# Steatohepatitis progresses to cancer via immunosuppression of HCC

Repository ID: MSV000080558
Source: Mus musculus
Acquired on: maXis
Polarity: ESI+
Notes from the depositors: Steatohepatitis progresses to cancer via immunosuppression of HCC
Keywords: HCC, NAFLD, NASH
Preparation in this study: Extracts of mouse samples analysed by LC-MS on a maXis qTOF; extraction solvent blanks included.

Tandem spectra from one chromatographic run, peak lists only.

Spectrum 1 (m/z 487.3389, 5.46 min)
133.101	24
173.132	35
175.116	19
177.163	20
185.133	24
197.133	21
199.150	21
219.138	19
233.154	25
425.302	24
469.293	31
469.331	25
476.788	22
487.336	100

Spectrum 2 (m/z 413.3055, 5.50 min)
123.119	23
131.087	31
135.119	22
171.120	22
191.142	26
225.162	18
231.216	23
257.143	16
295.225	21
302.134	25
395.292	41
396.284	19
411.211	43
413.307	100

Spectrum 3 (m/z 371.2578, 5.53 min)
133.100	16
171.119	27
211.144	23
213.164	14
229.155	15
239.181	17
246.156	16
247.173	33
321.250	15
335.239	15
353.247	25
354.250	17
355.263	98
371.254	100

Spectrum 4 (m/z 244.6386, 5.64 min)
81.069	7
107.087	8
135.079	7
170.077	11
178.075	13
188.993	5
197.019	6
203.063	6
206.115	11
215.123	12
219.080	6
224.124	46
233.131	38
242.135	100

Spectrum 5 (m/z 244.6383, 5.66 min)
107.084	5
119.092	8
133.987	7
140.033	6
147.009	5
176.082	6
183.803	6
185.079	9
197.045	6
203.098	7
224.124	29
225.142	7
233.131	100
242.133	63

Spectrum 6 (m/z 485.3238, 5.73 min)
121.103	43
133.102	48
149.131	32
157.102	29
159.116	26
173.134	33
197.130	26
201.123	22
201.163	31
233.155	24
421.310	36
439.320	24
467.312	85
485.331	100

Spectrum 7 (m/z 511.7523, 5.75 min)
161.130	7
170.994	7
201.009	15
279.037	21
335.030	7
481.092	14
491.251	6
491.742	13
500.249	100
500.746	57
501.250	7
508.347	7
509.264	8
509.340	9

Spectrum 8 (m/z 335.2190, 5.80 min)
149.020	15
180.098	40
219.071	13
242.138	13
255.140	14
294.205	14
297.197	16
303.174	23
310.666	13
316.147	30
317.151	13
321.675	25
333.195	39
335.219	100

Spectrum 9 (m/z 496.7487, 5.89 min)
117.071	10
133.095	9
149.094	12
175.149	12
284.201	12
309.229	12
377.070	10
431.204	9
451.069	17
476.240	13
477.263	10
485.237	100
485.739	28
486.242	17

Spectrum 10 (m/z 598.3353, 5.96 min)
146.062	8
162.055	50
180.103	18
189.161	6
190.049	26
191.051	7
208.061	100
209.066	9
303.168	13
457.254	15
575.288	7
595.342	8
596.286	8
598.339	9

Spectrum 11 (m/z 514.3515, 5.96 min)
205.203	3
270.136	3
336.147	3
361.246	3
384.339	4
421.296	3
449.253	5
466.326	3
484.343	6
485.345	6
495.263	4
511.313	3
512.337	10
514.352	100

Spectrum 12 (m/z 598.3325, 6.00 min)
146.061	20
162.055	86
163.061	14
180.100	36
190.052	42
208.060	100
303.168	20
373.231	14
457.250	19
575.288	27
596.275	13
596.349	20
596.394	13
598.336	41

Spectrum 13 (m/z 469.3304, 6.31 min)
95.084	34
135.119	46
145.098	27
149.135	33
159.115	31
161.137	26
201.162	34
203.178	74
209.121	27
233.152	32
453.296	49
453.338	27
455.308	31
469.325	100

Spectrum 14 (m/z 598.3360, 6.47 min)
162.055	44
190.050	19
208.060	100
209.060	8
245.147	4
355.261	26
356.262	4
497.278	4
529.326	5
562.308	4
575.314	7
577.343	6
595.295	6
595.795	4

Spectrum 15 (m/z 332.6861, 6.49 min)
121.096	31
147.118	26
151.077	32
218.153	45
227.150	35
239.135	53
240.146	60
249.121	27
262.146	88
266.157	29
271.142	100
280.154	49
312.676	30
321.177	38

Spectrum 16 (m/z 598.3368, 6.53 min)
116.053	4
162.055	77
163.059	5
173.131	3
190.052	17
191.050	5
199.151	3
208.061	100
209.061	9
209.131	3
355.265	46
358.163	4
373.278	6
580.317	6

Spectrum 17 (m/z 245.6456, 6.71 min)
95.081	15
145.099	10
159.128	16
168.079	12
170.077	11
189.043	17
198.108	11
203.136	14
219.984	12
234.138	100
236.138	11
237.141	34
241.085	11
244.125	10

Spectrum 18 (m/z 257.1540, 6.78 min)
93.069	24
107.087	19
178.090	17
187.105	15
189.042	14
197.106	27
216.132	33
225.132	100
231.088	11
233.132	20
234.137	74
243.141	19
246.150	62
255.152	14

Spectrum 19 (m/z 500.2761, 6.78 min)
81.069	22
149.093	12
177.057	11
246.154	11
328.281	10
359.254	100
360.257	13
467.269	11
482.268	23
497.315	19
497.376	11
498.269	11
498.331	20
500.283	71

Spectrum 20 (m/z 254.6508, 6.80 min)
107.050	52
171.084	63
177.084	44
193.040	55
213.921	43
216.127	55
225.130	100
233.102	46
233.127	70
234.134	100
243.141	60
245.083	43
251.127	45
253.128	44

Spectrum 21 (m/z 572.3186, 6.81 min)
140.069	15
158.082	36
176.093	19
220.044	12
274.066	12
299.257	100
300.258	11
500.278	11
518.289	74
519.305	20
536.308	10
554.326	24
569.275	44
572.320	80

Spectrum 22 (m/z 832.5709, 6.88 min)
216.062	3
268.260	4
299.258	55
300.261	13
301.264	2
357.277	2
379.221	6
422.264	7
423.279	3
437.191	5
438.195	2
440.275	100
441.279	23
442.280	4

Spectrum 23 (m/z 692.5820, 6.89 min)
121.102	2
211.202	3
252.270	5
253.193	2
264.270	6
282.236	2
282.280	90
283.283	12
284.283	3
300.288	100
301.295	21
302.293	2
357.275	3
689.392	2

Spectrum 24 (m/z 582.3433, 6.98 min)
141.090	2
146.059	34
174.056	25
189.161	3
192.066	100
193.070	12
219.174	2
227.178	3
349.694	3
355.263	34
356.267	9
561.310	7
564.331	3
579.365	2

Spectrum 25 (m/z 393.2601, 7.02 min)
113.048	2
130.064	2
182.037	2
324.268	2
327.685	2
343.187	2
347.190	2
349.205	2
373.302	2
376.044	2
382.205	2
391.180	2
391.245	100
393.261	92

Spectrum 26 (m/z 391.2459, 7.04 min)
110.069	1
156.079	2
227.169	2
233.162	1
245.122	2
258.239	2
271.126	2
283.084	2
371.259	2
373.250	2
389.190	2
389.264	7
389.318	1
391.245	100

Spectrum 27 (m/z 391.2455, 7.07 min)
134.848	3
147.119	3
156.076	3
207.169	2
235.126	2
273.191	2
297.120	2
349.686	3
358.698	3
359.206	3
368.770	3
372.256	2
389.264	4
391.243	100

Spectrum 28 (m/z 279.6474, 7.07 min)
86.098	18
118.920	48
125.003	19
131.005	18
162.947	25
163.149	21
172.952	20
184.074	49
190.971	25
210.973	17
222.076	21
228.974	30
240.103	100
249.124	33

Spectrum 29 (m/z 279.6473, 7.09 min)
81.068	23
88.038	30
154.945	33
157.022	29
184.073	50
189.146	20
190.965	21
209.158	22
223.168	22
226.963	19
228.984	43
240.098	100
250.029	20
251.888	19

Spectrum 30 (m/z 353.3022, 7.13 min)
81.069	6
151.039	7
179.033	100
180.036	11
197.041	5
222.117	7
257.082	7
261.221	8
283.109	6
299.090	37
300.081	7
337.272	6
342.671	7
353.303	55

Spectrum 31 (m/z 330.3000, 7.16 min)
97.100	5
173.090	4
238.040	4
244.950	4
247.130	5
257.150	5
264.265	5
282.281	19
283.282	5
294.282	10
298.678	20
312.290	6
316.097	5
330.302	100

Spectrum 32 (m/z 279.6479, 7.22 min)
86.096	36
104.104	62
112.989	62
118.920	31
121.102	25
131.003	30
136.930	28
158.040	22
172.953	19
184.073	100
185.079	37
210.964	23
228.980	32
240.100	26

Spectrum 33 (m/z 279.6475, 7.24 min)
81.069	20
86.095	18
104.108	43
124.997	13
131.000	27
136.121	13
136.931	38
180.960	28
184.073	100
198.971	23
204.067	14
210.967	30
216.982	17
240.099	16

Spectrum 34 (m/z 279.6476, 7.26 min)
79.054	59
85.064	48
86.095	54
104.103	49
112.991	50
133.102	59
154.941	55
158.040	58
167.051	100
185.079	61
198.967	46
210.967	83
224.130	52
240.097	70

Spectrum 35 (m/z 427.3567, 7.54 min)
119.087	31
159.117	28
161.132	27
175.148	26
189.166	39
193.158	44
201.163	28
205.159	91
219.174	37
221.188	35
233.188	25
409.347	63
425.342	35
427.360	100

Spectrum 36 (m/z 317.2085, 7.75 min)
145.105	5
173.045	4
179.066	6
225.162	4
238.125	4
262.167	4
281.249	4
286.196	4
298.269	4
299.247	4
305.173	5
306.192	5
315.312	5
317.206	100

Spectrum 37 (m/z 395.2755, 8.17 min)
79.054	7
133.097	5
135.115	9
148.077	6
161.133	7
206.134	6
229.133	6
237.217	6
293.286	5
321.095	6
375.096	5
393.270	12
393.345	7
395.277	100

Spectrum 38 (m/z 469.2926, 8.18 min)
97.100	4
98.984	15
155.011	100
173.022	19
176.963	3
205.160	6
222.230	4
229.047	48
230.052	4
297.284	7
395.254	12
426.350	3
467.240	3
469.292	52

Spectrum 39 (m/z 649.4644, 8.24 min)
155.010	3
184.077	5
319.222	4
320.227	2
335.221	4
351.125	2
364.294	2
384.730	2
461.238	3
471.345	8
529.270	3
646.364	3
647.440	7
649.461	100

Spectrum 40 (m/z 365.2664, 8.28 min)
123.042	15
133.058	7
149.024	16
176.084	7
176.146	6
343.178	9
345.245	9
345.330	13
348.334	8
353.206	6
363.251	31
363.288	12
363.338	9
365.268	100

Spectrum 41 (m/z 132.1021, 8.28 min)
86.096	79
132.101	100

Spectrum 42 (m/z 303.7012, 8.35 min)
97.990	11
105.068	7
119.084	8
121.100	7
145.102	7
147.117	9
242.160	9
260.170	23
272.178	13
281.196	7
290.188	8
292.193	100
292.696	57
293.693	8

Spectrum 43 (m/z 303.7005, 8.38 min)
136.929	7
159.115	7
161.050	11
242.158	8
260.168	13
263.175	10
269.184	8
272.181	7
281.183	19
289.688	12
292.193	100
292.693	31
293.198	14
301.201	9

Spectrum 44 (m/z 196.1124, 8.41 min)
93.069	13
112.989	5
119.084	11
130.985	22
130.998	20
131.086	12
135.077	12
137.133	10
147.120	10
149.011	100
150.066	14
161.137	10
193.090	15
196.114	44

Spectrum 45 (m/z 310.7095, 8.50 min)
119.083	19
139.015	14
231.159	17
240.164	43
249.167	34
265.269	13
287.699	15
292.264	100
293.265	15
296.698	13
299.203	59
299.704	33
300.207	18
308.704	27

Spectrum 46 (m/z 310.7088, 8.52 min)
116.001	14
177.165	9
231.157	23
240.163	33
249.166	12
250.173	18
287.689	11
292.263	45
293.266	14
296.702	9
299.200	100
299.704	76
300.204	11
308.208	34

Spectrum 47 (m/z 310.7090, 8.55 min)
97.992	17
197.124	9
201.159	10
231.158	12
240.164	55
249.171	26
287.688	11
292.263	34
296.704	30
299.202	100
299.702	47
300.208	14
308.208	20
308.703	16

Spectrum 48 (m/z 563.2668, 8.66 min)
313.273	6
431.221	8
432.233	7
490.240	5
504.243	9
505.261	6
544.299	9
555.280	5
560.410	9
561.266	6
561.340	6
561.401	15
561.439	11
563.262	100

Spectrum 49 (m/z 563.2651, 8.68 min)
184.074	7
188.154	5
431.211	5
441.381	6
445.203	6
481.207	6
503.254	10
504.251	12
537.356	5
543.302	8
560.427	10
561.333	7
561.411	19
563.267	100

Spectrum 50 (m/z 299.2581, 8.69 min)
81.069	16
109.103	27
123.118	11
125.095	12
141.124	20
189.164	10
225.248	12
235.241	11
240.169	47
241.164	12
281.245	12
291.188	11
297.236	17
299.255	100

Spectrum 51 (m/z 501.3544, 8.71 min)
135.113	3
184.071	5
204.102	3
252.128	3
313.294	4
363.216	3
366.660	3
415.264	3
452.307	4
481.841	4
498.363	7
499.320	10
499.381	11
501.353	100

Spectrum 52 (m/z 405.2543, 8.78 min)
188.104	16
189.106	6
203.117	36
216.135	7
304.130	10
332.162	15
333.161	21
334.166	10
344.167	5
347.175	13
349.190	70
350.194	10
388.230	9
405.254	100

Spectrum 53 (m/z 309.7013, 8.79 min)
230.156	12
239.156	78
240.164	12
248.160	42
257.169	14
266.174	8
286.685	18
295.696	17
296.199	14
298.193	100
298.696	44
299.205	18
307.201	36
307.699	23

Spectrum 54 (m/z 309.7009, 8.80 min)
97.991	9
135.119	10
239.154	45
240.155	18
248.161	24
257.161	17
287.187	11
287.693	9
295.690	15
298.193	100
298.699	33
299.197	15
307.197	30
307.702	16

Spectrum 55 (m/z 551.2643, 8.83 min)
184.075	6
408.231	2
435.220	5
436.221	3
451.245	2
452.251	3
463.215	4
495.272	3
508.238	4
509.244	2
523.269	16
524.277	5
536.244	2
551.264	100

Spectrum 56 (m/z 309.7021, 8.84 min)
93.069	17
95.091	16
97.995	20
239.155	17
248.165	22
262.178	16
287.184	30
292.268	22
298.195	100
298.694	89
299.208	14
299.700	16
307.198	44
307.696	34

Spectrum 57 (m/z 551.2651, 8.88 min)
184.073	15
393.214	5
421.190	7
423.256	5
435.216	4
436.224	4
449.229	4
451.243	7
507.260	4
523.267	8
548.304	7
548.849	5
549.351	4
551.267	100

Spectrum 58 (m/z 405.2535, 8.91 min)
163.154	10
187.097	10
188.105	30
203.121	28
215.183	12
293.249	9
311.241	18
332.167	10
347.176	17
349.187	48
388.222	10
403.244	20
403.282	18
405.255	100

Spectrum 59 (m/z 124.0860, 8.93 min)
84.962	9
98.986	9
124.087	100

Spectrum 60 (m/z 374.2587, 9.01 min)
81.068	7
112.029	5
131.002	13
149.012	17
167.021	6
206.126	10
223.052	8
243.142	4
263.238	7
319.195	7
337.208	29
338.208	5
355.215	4
374.259	100

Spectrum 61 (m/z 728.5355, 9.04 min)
197.121	6
263.238	8
337.205	12
338.205	4
374.260	100
374.759	43
375.259	8
376.258	5
377.267	40
378.268	5
393.238	4
551.397	36
551.900	33
552.397	16

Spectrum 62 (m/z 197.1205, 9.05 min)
80.057	6
95.084	11
101.993	6
118.999	8
123.119	8
127.108	6
131.003	35
135.116	10
137.134	7
149.010	100
153.127	15
167.023	17
185.033	7
197.118	7

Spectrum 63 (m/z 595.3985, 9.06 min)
81.067	9
97.026	40
145.051	10
243.143	12
374.257	50
374.757	25
418.284	24
419.345	19
420.772	9
421.363	9
445.307	10
526.211	9
592.367	10
595.397	100

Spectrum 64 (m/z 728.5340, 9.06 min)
131.003	11
149.014	9
197.121	8
206.125	8
243.141	17
337.207	34
374.259	100
374.758	62
375.263	13
377.265	34
378.268	8
551.396	55
551.900	55
552.399	14

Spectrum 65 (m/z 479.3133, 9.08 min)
121.103	6
187.152	4
198.052	5
200.151	5
208.178	4
246.198	4
308.334	9
310.324	6
327.195	10
341.302	10
353.144	5
408.146	5
477.345	6
479.315	100

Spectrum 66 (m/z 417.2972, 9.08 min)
79.003	9
94.076	11
95.084	14
117.070	10
121.099	12
137.058	31
215.174	13
296.183	16
296.695	10
305.183	12
335.162	9
374.245	10
415.395	11
417.300	100

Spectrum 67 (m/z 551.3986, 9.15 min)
131.003	7
184.072	5
197.119	8
206.137	4
223.046	6
263.239	4
319.196	12
337.206	35
338.207	7
374.259	100
374.762	39
375.261	9
375.761	4
551.397	16

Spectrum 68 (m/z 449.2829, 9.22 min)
149.095	31
151.077	19
177.056	42
183.040	13
214.123	10
216.132	11
335.166	14
358.158	13
373.192	13
401.230	20
415.338	11
431.270	91
432.273	12
449.282	100

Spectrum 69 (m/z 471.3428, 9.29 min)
145.110	2
146.029	2
172.057	3
184.097	2
279.242	2
284.704	1
315.180	2
321.272	5
344.188	7
456.276	2
469.257	2
469.338	3
469.408	2
471.344	100

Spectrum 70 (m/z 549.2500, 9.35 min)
145.052	4
184.073	21
243.140	4
374.258	16
374.760	8
420.228	4
421.245	9
433.197	9
447.216	7
461.198	4
493.269	4
521.256	6
522.266	7
549.248	100

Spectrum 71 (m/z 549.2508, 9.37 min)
104.106	6
184.073	28
374.260	20
374.761	6
405.217	6
405.353	4
419.219	6
421.238	6
433.197	10
434.210	5
521.253	15
522.258	6
534.398	6
549.248	100

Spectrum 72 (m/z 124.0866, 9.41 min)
123.095	17
123.961	5
124.036	65
124.088	100

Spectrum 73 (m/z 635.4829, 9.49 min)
124.078	2
196.095	2
206.094	2
319.221	5
335.217	5
337.232	31
338.233	8
340.194	2
376.175	2
467.305	2
597.372	2
632.414	3
633.467	100
635.481	95

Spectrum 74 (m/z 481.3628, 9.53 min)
91.051	6
125.134	5
185.092	5
202.117	6
283.272	5
340.304	6
355.358	6
421.338	6
441.353	6
455.373	5
478.322	8
479.294	8
479.357	29
481.366	100

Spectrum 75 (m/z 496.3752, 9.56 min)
98.983	8
155.006	10
322.308	5
322.348	47
323.353	13
340.353	20
341.365	6
343.190	5
453.332	12
454.336	9
476.347	7
478.365	13
494.358	100
496.372	85

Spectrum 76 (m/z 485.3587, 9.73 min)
75.043	5
133.091	3
156.963	3
174.130	3
197.083	4
264.166	3
299.259	3
321.274	7
322.282	4
481.358	4
482.370	6
483.301	4
483.352	18
485.360	100

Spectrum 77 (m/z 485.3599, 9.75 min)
155.008	4
197.079	6
293.237	4
313.280	9
314.277	4
321.272	11
323.281	5
423.287	3
441.291	3
482.304	4
482.373	10
483.344	29
483.373	26
485.358	100

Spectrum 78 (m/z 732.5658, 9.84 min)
223.048	2
244.150	3
321.212	2
339.221	6
357.230	3
376.273	31
376.777	15
377.276	5
379.282	100
380.284	16
381.286	1
554.418	23
554.921	14
555.425	4

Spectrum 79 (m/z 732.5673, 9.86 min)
244.152	1
321.212	2
339.220	4
357.226	1
376.273	17
376.777	7
377.274	5
379.282	100
380.285	16
381.281	1
554.420	13
554.923	9
555.421	4

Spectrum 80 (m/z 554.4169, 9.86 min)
211.048	5
244.153	17
265.255	5
321.211	5
339.220	22
340.220	11
357.235	4
376.228	6
376.274	100
376.776	29
377.278	10
378.278	6
551.278	5
554.420	20

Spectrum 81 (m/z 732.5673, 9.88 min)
207.136	1
223.051	1
244.150	1
339.221	4
376.274	20
376.774	10
377.271	3
379.281	100
380.286	17
554.419	21
554.923	10
555.425	4
556.914	1
729.500	2

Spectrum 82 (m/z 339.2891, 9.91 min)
97.069	16
97.101	21
121.100	17
155.016	12
179.193	12
182.225	12
191.180	12
195.001	10
197.064	16
249.149	16
291.696	12
337.158	20
337.287	12
339.284	100

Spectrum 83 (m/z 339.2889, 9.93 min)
85.102	27
125.135	27
132.003	32
161.140	25
166.947	30
189.012	33
193.048	21
211.021	22
212.040	21
231.036	24
263.074	25
319.195	20
337.162	100
337.198	90

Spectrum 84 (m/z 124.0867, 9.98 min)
123.094	25
123.150	4
124.040	47
124.086	100

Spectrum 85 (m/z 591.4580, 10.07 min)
184.075	3
293.208	6
294.211	1
321.240	5
445.202	1
446.207	2
447.217	3
460.224	2
461.231	3
487.247	2
505.221	4
533.249	7
534.256	3
591.459	100

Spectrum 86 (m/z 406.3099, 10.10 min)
105.072	35
107.080	18
119.084	36
122.098	34
123.045	100
123.115	22
131.086	36
135.116	30
201.122	18
333.272	26
345.202	18
361.275	64
391.334	23
404.337	17

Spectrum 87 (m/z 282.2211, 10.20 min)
100.082	8
109.097	6
128.154	8
134.094	18
153.069	9
161.133	7
164.114	9
168.038	7
209.052	11
210.131	13
213.131	13
243.137	8
280.693	10
282.220	100

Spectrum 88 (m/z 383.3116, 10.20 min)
100.076	13
105.071	8
122.095	12
139.093	8
149.129	8
176.143	8
185.965	11
201.159	10
243.221	9
247.139	8
261.223	8
311.986	9
381.349	12
383.312	100

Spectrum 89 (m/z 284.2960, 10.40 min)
81.063	3
96.090	3
102.091	13
130.997	3
153.129	2
156.082	3
163.987	3
171.096	3
223.987	3
226.789	2
228.225	3
272.191	4
284.293	100

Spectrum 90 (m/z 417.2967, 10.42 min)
123.046	8
137.062	26
177.089	18
178.091	15
219.106	8
271.120	7
339.230	7
371.220	7
399.288	18
400.288	9
401.335	9
402.361	6
415.281	7
417.296	100

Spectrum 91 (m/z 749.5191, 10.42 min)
184.072	8
365.270	12
366.259	4
401.303	3
407.249	8
408.245	4
418.333	3
500.300	3
547.508	3
561.495	4
673.454	3
689.411	3
747.510	4
749.514	100
